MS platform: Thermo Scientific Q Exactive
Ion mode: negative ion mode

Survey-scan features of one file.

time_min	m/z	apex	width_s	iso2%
17.93	278.949	5.5e4	22	-
17.93	120.987	2.4e4	4	-
17.93	296.990	1.7e4	7	-
17.93	414.021	1.7e4	28	-
17.94	348.912	8.2e4	31	-
17.94	408.878	2.8e4	23	-
17.94	312.981	2.7e4	11	-
17.94	77.015	2.3e4	9	-
17.94	295.995	2.2e4	23	-
17.94	236.910	2.1e4	2	-
17.94	320.967	1.8e4	56	-
17.94	298.919	1.7e4	16	-
17.94	194.029	1.2e5	89	-
17.94	96.960	1.1e5	85	-
17.94	147.030	8.7e4	93	-
17.94	178.960	6.6e4	26	-
17.94	235.913	2.5e4	33	-
17.94	336.044	2.5e4	21	-
17.94	338.916	2.0e4	13	-
17.94	237.942	2.0e4	19	-
17.94	434.863	2.0e4	11	-
17.94	161.035	1.7e4	10	-
17.96	300.870	1.1e5	79	-
17.96	258.950	7.1e4	75	-
17.96	371.974	5.9e4	19	-
17.96	292.923	5.8e4	19	-
17.96	352.849	5.7e4	8	-
17.96	175.946	5.0e4	87	-
17.96	450.947	2.8e4	13	-
17.96	276.960	2.5e4	39	-
17.96	313.890	1.8e4	20	-
